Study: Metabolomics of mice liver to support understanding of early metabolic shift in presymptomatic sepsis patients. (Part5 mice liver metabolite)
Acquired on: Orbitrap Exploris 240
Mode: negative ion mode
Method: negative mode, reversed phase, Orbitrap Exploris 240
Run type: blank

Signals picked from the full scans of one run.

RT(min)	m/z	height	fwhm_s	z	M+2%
10.93	464.163	2.6e4	8	-	-
10.94	171.947	5.0e4	63	-	-
10.94	142.929	4.8e4	16	-	-
10.94	131.944	4.3e4	10	-	-
10.94	181.908	3.6e4	26	-	-
10.94	143.914	3.6e4	11	-	-
10.94	306.908	3.2e4	11	-	-
10.94	561.865	3.2e4	7	-	-
10.94	601.363	3.1e4	5	-	-
10.94	130.940	2.7e4	9	-	-
10.95	219.951	9.0e4	5	-	-
10.95	302.874	4.0e4	21	-	-
10.95	591.763	3.3e4	6	-	-
10.95	114.949	3.3e4	7	-	-
10.95	657.717	3.3e4	24	-	-
10.95	538.801	3.0e4	8	-	-
10.97	349.867	5.4e4	52	-	-
10.97	417.849	3.9e4	15	-	-
10.97	321.889	3.5e4	5	-	-
10.97	669.748	3.4e4	7	-	-
10.97	293.179	3.3e4	17	-	-
10.97	173.876	3.0e4	30	-	-
10.97	860.678	2.8e4	7	-	-
10.98	266.896	4.5e4	59	-	-
10.98	141.936	3.2e4	13	-	-
10.98	189.940	2.7e4	22	-	-
10.98	538.826	2.7e4	10	-	-
10.98	218.868	2.5e4	6	-	-
10.99	246.908	3.2e4	6	-	-
10.99	218.952	3.0e4	11	-	-
10.99	275.879	2.9e4	13	-	-
10.99	191.937	2.6e4	5	-	-
10.99	460.894	2.6e4	4	-	-
11.00	274.859	4.6e4	17	-	-
11.00	544.818	4.0e4	17	-	-
11.00	147.942	3.5e4	32	-	-
11.00	522.776	2.5e4	7	-	-
11.01	179.903	3.3e4	11	-	-
11.02	214.880	4.7e4	4	-	-
11.02	166.994	3.5e4	16	-	-
11.02	398.887	3.1e4	17	-	-
11.03	462.878	7.1e4	9	-	-
11.03	518.831	4.7e4	34	-	-
11.03	463.890	4.2e4	45	-	-
11.03	598.854	4.2e4	40	-	-
11.03	624.708	4.1e4	19	-	-
11.03	172.894	4.0e4	48	-	-
11.03	271.228	3.8e4	4	-	-
11.03	325.907	3.8e4	78	-	-
11.03	556.720	3.3e4	12	-	-
11.03	418.846	3.2e4	8	-	-
11.03	299.825	3.2e4	5	-	-
11.04	191.946	3.6e4	14	-	-
11.04	123.911	3.5e4	13	-	-
11.04	262.858	3.3e4	9	-	-
11.04	261.901	2.7e4	5	-	-
11.04	256.921	2.3e4	5	-	-
11.05	297.925	4.3e4	33	-	-
11.05	159.887	3.5e4	41	-	-
11.05	187.098	3.2e4	20	-	-
11.05	437.814	3.2e4	13	-	-
11.06	263.866	4.6e4	69	-	-
11.06	539.825	2.3e4	15	-	-
11.08	308.864	4.8e4	26	-	-
11.08	464.880	3.2e4	3	-	-
11.08	330.899	3.2e4	11	-	-
11.09	557.871	4.2e4	125	-	-
11.09	117.000	3.3e4	11	-	-
11.09	244.884	3.0e4	7	-	-
11.10	452.923	4.4e4	188	-	-
11.10	342.854	4.2e4	90	-	-
11.10	766.693	3.3e4	7	-	-
11.10	455.786	3.1e4	5	-	-
11.10	550.800	2.6e4	11	-	-
11.10	336.846	2.6e4	9	-	-
11.11	397.139	6.3e4	14	-	-
11.11	86.947	5.3e4	11	-	-
11.11	235.827	3.6e4	7	-	-
11.11	187.873	3.5e4	11	-	-
11.11	344.864	3.2e4	19	-	-
11.11	350.857	2.8e4	5	-	-
11.12	305.870	5.1e4	76	-	-
11.12	451.808	4.4e4	97	-	-
11.12	561.866	3.8e4	9	-	-
11.12	259.872	3.7e4	7	-	-
11.12	477.778	2.9e4	5	-	-
11.12	493.819	2.7e4	18	-	-
11.12	538.802	2.7e4	5	-	-
11.13	102.933	8.3e4	4	-	-
11.13	145.924	4.3e4	9	-	-
11.13	348.839	3.8e4	9	-	-
11.13	261.881	3.1e4	9	-	-
11.13	232.840	2.6e4	5	-	-
11.14	233.890	4.1e4	87	-	-
11.14	248.922	3.5e4	31	-	-
11.14	617.768	3.5e4	6	-	-
11.14	464.163	3.4e4	15	-	-
11.14	146.884	2.7e4	7	-	-
11.15	324.835	3.4e4	7	-	-
11.15	221.842	3.2e4	13	-	-
11.15	290.890	3.2e4	11	-	-
11.15	190.924	2.9e4	7	-	-
11.15	128.871	2.7e4	4	-	-
11.16	132.923	3.9e4	109	-	-
11.16	426.829	3.0e4	8	-	-
11.18	522.777	3.8e4	10	-	-
11.18	284.878	3.0e4	17	-	-
11.18	130.940	2.8e4	6	-	-
11.18	228.896	2.5e4	7	-	-
11.19	339.807	4.6e4	70	-	-
11.19	654.806	4.5e4	66	-	-
11.19	214.880	3.7e4	20	-	-
11.19	184.890	3.5e4	33	-	-
11.19	173.876	3.4e4	7	-	-
11.19	324.908	3.0e4	8	-	-
11.19	306.859	2.8e4	13	-	-
11.19	314.849	2.4e4	4	-	-
11.20	507.876	4.2e4	36	-	-
11.20	306.908	3.3e4	15	-	-
11.20	292.883	3.3e4	38	-	-
11.20	174.952	2.8e4	12	-	-
11.21	274.960	3.7e4	30	-	-
11.21	541.824	3.0e4	8	-	-
11.21	594.838	2.7e4	6	-	-
11.21	155.897	2.7e4	5	-	-
11.22	238.858	3.6e4	9	-	-
11.22	417.849	3.6e4	8	-	-
11.22	544.819	3.2e4	7	-	-
11.22	102.942	3.1e4	5	-	-
11.22	690.750	2.9e4	4	-	-
11.22	186.853	2.9e4	3	-	-
11.22	538.827	2.7e4	7	-	-
11.22	166.994	2.6e4	5	-	-
11.22	402.851	2.6e4	5	-	-
11.23	231.871	3.6e4	3	-	-
11.23	318.798	3.3e4	18	-	-
11.23	236.880	2.7e4	6	-	-
11.23	327.906	2.7e4	3	-	-
11.23	154.974	2.6e4	4	-	-
11.23	138.020	2.5e4	6	-	-
11.24	414.851	4.1e4	13	-	-
11.24	224.909	3.8e4	22	-	-
11.24	141.868	3.0e4	5	-	-
11.25	790.696	3.6e4	11	-	-
11.25	778.711	3.4e4	14	-	-
11.25	262.859	3.1e4	4	-	-
11.25	321.872	3.0e4	7	-	-
11.25	348.839	2.8e4	10	-	-
11.26	617.768	4.1e4	7	-	-
11.26	644.851	2.6e4	9	-	-
11.26	497.813	2.4e4	6	-	-
11.27	312.837	6.5e4	6	-	-
11.27	124.891	4.9e4	61	-	-
11.27	390.873	4.8e4	95	-	-
11.27	165.894	4.6e4	14	-	-
11.27	146.884	4.5e4	37	-	-
11.27	142.929	4.3e4	11	-	-
11.27	285.853	3.7e4	5	-	-
11.27	520.910	2.7e4	6	-	-
11.27	130.940	2.7e4	18	-	-
11.27	195.855	2.5e4	5	-	-
11.28	553.876	3.4e4	22	-	-
11.28	602.765	3.0e4	8	-	-
11.28	244.884	2.9e4	12	-	-
11.28	482.811	2.5e4	9	-	-
11.28	544.819	2.4e4	3	-	-
11.30	372.901	4.4e4	40	-	-
11.30	365.884	4.2e4	11	-	-
11.30	384.874	4.1e4	16	-	-
11.30	624.755	3.7e4	47	-	-
11.30	657.716	3.3e4	7	-	-
11.30	561.865	2.9e4	5	-	-
11.30	156.895	2.8e4	7	-	-
11.30	232.840	2.6e4	3	-	-
11.31	102.934	9.5e4	18	-	-
11.31	624.707	4.3e4	17	-	-
11.31	398.887	3.3e4	22	-	-
11.31	147.942	3.3e4	11	-	-
11.32	328.891	3.5e4	18	-	-
11.33	162.934	4.0e4	99	-	-
11.33	204.974	3.5e4	36	-	-
11.33	189.940	3.3e4	5	-	-
11.33	672.780	3.2e4	8	-	-
11.33	630.765	2.4e4	8	-	-
11.34	327.906	3.7e4	9	-	-
11.35	793.691	3.6e4	12	-	-
11.35	556.720	3.3e4	7	-	-
11.35	330.899	3.2e4	5	-	-
11.35	550.799	3.1e4	12	-	-
11.35	654.720	2.8e4	4	-	-
11.35	493.855	2.5e4	5	-	-
11.36	257.920	5.2e4	55	-	-
11.36	231.871	3.0e4	6	-	-
11.36	260.902	3.0e4	6	-	-
11.36	166.994	2.4e4	6	-	-
11.37	114.949	3.3e4	6	-	-
11.37	357.922	3.2e4	9	-	-
11.37	641.777	3.1e4	6	-	-
11.37	466.796	3.0e4	8	-	-
11.38	619.767	5.0e4	51	-	-
11.38	748.725	3.6e4	7	-	-
11.38	860.678	3.1e4	8	-	-
11.38	766.696	3.1e4	9	-	-
11.38	320.834	2.6e4	8	-	-
11.39	156.895	4.2e4	9	-	-
11.40	186.853	3.7e4	5	-	-
11.40	367.877	3.2e4	4	-	-
11.40	146.942	3.1e4	7	-	-
11.40	557.814	2.7e4	5	-	-
11.40	305.910	2.7e4	5	-	-
11.40	385.163	2.4e4	9	-	-
11.42	265.148	4.3e4	87	-	-
11.42	290.890	3.6e4	5	-	-
11.42	488.779	3.5e4	9	-	-
11.42	155.897	3.2e4	10	-	-
11.42	488.808	2.7e4	5	-	-
11.42	450.842	2.5e4	8	-	-
11.43	210.916	3.0e4	9	-	-
11.44	454.134	3.6e4	6	-	-
11.44	594.838	3.5e4	27	-	-
11.44	464.803	3.4e4	10	-	-
11.44	293.179	3.1e4	14	-	-
11.44	236.879	3.1e4	12	-	-
11.45	165.894	3.7e4	5	-	-
11.45	238.859	3.3e4	4	-	-
11.45	171.947	3.0e4	7	-	-
11.45	404.954	2.3e4	4	-	-
11.46	324.847	3.5e4	5	-	-
11.46	372.901	3.1e4	12	-	-
11.46	161.885	2.8e4	7	-	-
11.47	102.934	8.2e4	5	-	-
11.47	228.897	3.2e4	15	-	-
11.48	339.807	4.6e4	27	-	-
11.48	426.829	3.8e4	22	-	-
11.48	477.779	3.4e4	4	-	-
11.48	147.939	3.2e4	11	-	-
11.48	141.936	3.2e4	6	-	-
11.48	483.792	3.1e4	9	-	-
11.49	184.890	3.8e4	13	-	-
11.49	141.868	3.1e4	10	-	-
11.49	618.735	3.0e4	5	-	-
11.49	344.865	2.8e4	9	-	-
11.50	654.720	4.0e4	5	-	-
11.50	89.941	4.0e4	32	-	-
11.50	218.952	3.4e4	21	-	-
11.50	114.949	3.3e4	19	-	-
11.50	556.720	3.2e4	12	-	-
11.50	215.861	2.9e4	32	-	-
11.50	246.908	2.7e4	12	-	-
11.51	462.878	6.3e4	11	-	-
11.51	582.881	4.2e4	34	-	-
11.51	641.777	3.8e4	11	-	-
11.51	324.908	3.1e4	12	-	-
11.51	728.810	2.9e4	8	-	-
11.52	778.711	3.5e4	6	-	-
11.52	187.098	3.3e4	4	-	-
11.52	117.000	3.0e4	13	-	-
11.52	507.835	2.6e4	11	-	-
11.55	544.818	4.0e4	24	-	-
11.55	170.833	3.7e4	5	-	-
11.55	209.918	3.6e4	9	-	-
11.55	660.710	2.8e4	5	-	-
11.56	672.780	3.9e4	8	-	-
11.56	550.799	3.5e4	12	-	-
11.56	579.813	3.5e4	26	-	-
11.57	102.933	8.1e4	5	-	-
11.57	271.228	4.5e4	6	-	-
11.57	149.004	3.8e4	43	-	-
11.57	262.858	3.6e4	18	-	-
11.57	617.769	3.3e4	4	-	-
11.57	128.871	2.9e4	9	-	-
11.57	218.868	2.7e4	4	-	-
11.58	493.819	3.1e4	9	-	-
11.58	336.846	3.0e4	27	-	-
11.58	413.195	2.4e4	9	-	-
11.59	464.164	4.0e4	16	-	-
11.59	225.890	3.3e4	8	-	-
11.59	678.797	3.2e4	30	-	-
11.59	236.920	2.7e4	26	-	-
11.59	335.881	2.6e4	7	-	-
11.59	227.887	2.6e4	7	-	-
11.60	624.707	3.9e4	12	-	-
11.60	350.858	3.0e4	16	-	-
11.61	142.929	4.5e4	17	-	-
11.61	312.836	4.0e4	5	-	-
11.61	284.878	3.6e4	11	-	-
11.61	199.851	3.5e4	9	-	-
11.61	669.749	3.4e4	24	-	-
11.61	517.780	3.1e4	11	-	-
11.61	131.944	3.0e4	14	-	-
11.62	302.874	4.5e4	18	-	-
11.62	527.808	4.2e4	19	-	-
11.62	186.934	3.8e4	55	-	-
11.62	147.942	3.2e4	15	-	-
11.62	561.865	3.0e4	5	-	-
11.62	860.678	2.7e4	6	-	-
11.62	526.810	2.5e4	7	-	-
11.62	135.895	2.5e4	5	-	-
11.63	325.906	3.6e4	16	-	-
11.63	432.182	2.8e4	6	-	-
11.63	173.876	2.8e4	24	-	-
11.65	102.934	7.6e4	5	-	-
11.65	330.899	3.9e4	22	-	-
11.65	319.889	3.4e4	20	-	-
11.65	232.840	2.8e4	6	-	-
11.65	290.890	2.7e4	11	-	-
11.66	657.717	3.5e4	15	-	-
11.66	342.825	3.4e4	14	-	-
11.66	221.842	3.3e4	5	-	-
11.66	189.940	2.6e4	17	-	-
11.66	209.929	2.5e4	5	-	-
11.67	222.841	3.9e4	8	-	-
11.67	231.871	3.1e4	9	-	-
11.67	260.902	2.9e4	5	-	-
11.67	199.894	2.8e4	6	-	-
11.67	344.864	2.5e4	12	-	-
11.67	309.174	2.5e4	4	-	-
11.68	294.880	3.8e4	65	-	-
11.68	131.935	3.7e4	13	-	-
11.68	228.897	3.1e4	9	-	-
11.69	541.824	3.6e4	19	-	-
11.69	539.825	2.6e4	5	-	-
11.69	583.810	2.6e4	13	-	-
11.69	324.908	2.6e4	7	-	-
11.70	518.832	3.7e4	11	-	-
11.70	166.994	2.8e4	7	-	-
11.70	320.834	2.6e4	3	-	-
11.71	657.750	4.9e4	291	-	-
11.71	289.895	4.5e4	167	-	-
11.71	209.919	3.6e4	8	-	-
11.71	455.787	3.4e4	7	-	-
11.72	101.981	3.7e4	3	-	-
11.72	318.798	3.5e4	15	-	-
11.72	617.768	3.0e4	5	-	-
11.72	328.891	2.7e4	6	-	-
11.72	221.842	2.6e4	5	-	-
11.73	357.922	4.1e4	22	-	-
11.73	365.884	4.0e4	57	-	-
11.73	270.971	3.9e4	97	-	-
11.73	466.834	3.6e4	7	-	-
11.74	218.952	3.3e4	11	-	-
11.74	553.876	3.2e4	9	-	-
11.74	450.843	2.7e4	6	-	-
11.76	102.934	8.4e4	9	-	-
11.76	681.059	6.1e4	5	-	-
11.76	738.767	6.0e4	59	-	-
11.76	670.029	5.7e4	4	1	65
11.76	582.881	3.8e4	23	-	-
11.76	454.135	3.7e4	6	-	-
11.76	418.846	3.5e4	5	-	-
11.76	75.009	3.0e4	9	-	-
11.76	591.762	2.5e4	7	-	-
11.77	680.058	8.2e4	5	-	-
11.77	224.909	4.6e4	32	-	-
11.77	556.720	3.4e4	6	-	-
11.77	184.890	3.3e4	11	-	-
11.77	143.914	3.0e4	7	-	-
11.78	165.894	4.4e4	49	-	-
11.78	235.827	4.1e4	7	-	-
11.78	312.837	4.1e4	5	-	-
11.78	561.865	3.9e4	9	-	-
11.78	266.896	3.9e4	26	-	-
11.78	174.952	3.6e4	31	-	-
11.78	202.929	3.4e4	32	-	-
11.78	225.799	3.4e4	9	-	-
11.79	754.739	5.5e4	14	-	-
11.79	216.870	4.1e4	56	-	-
11.79	251.915	3.5e4	15	-	-
11.79	466.795	3.4e4	13	-	-
11.79	860.680	2.9e4	4	-	-
11.79	539.826	2.5e4	4	-	-
11.80	290.890	3.5e4	7	-	-
11.80	407.879	3.3e4	11	-	-
11.80	187.936	2.8e4	19	-	-
11.81	309.857	4.9e4	104	-	-
11.81	778.711	3.3e4	4	-	-
11.81	154.974	3.2e4	12	-	-
11.81	181.907	3.2e4	16	-	-
11.81	147.935	3.0e4	7	-	-
11.81	131.944	2.9e4	12	-	-
11.82	766.540	1.0e5	126	-	-
11.82	624.754	4.3e4	38	-	-
11.82	276.896	3.3e4	14	-	-
11.82	231.871	3.1e4	7	-	-
11.82	690.748	2.9e4	9	-	-
11.82	339.858	2.7e4	3	-	-
11.82	556.791	2.3e4	8	-	-
11.83	372.901	4.9e4	20	-	-
11.83	228.897	3.4e4	5	-	-
11.83	388.890	2.9e4	7	-	-
11.83	209.928	2.7e4	11	-	-
11.83	178.961	2.7e4	12	-	-
11.84	236.920	2.5e4	9	-	-
11.85	250.884	4.1e4	28	-	-
11.85	324.846	3.0e4	5	-	-
11.87	417.848	3.2e4	7	-	-
11.87	166.994	2.8e4	12	-	-
11.87	306.925	2.7e4	7	-	-
11.87	148.939	2.6e4	7	-	-
11.87	766.695	2.5e4	6	-	-
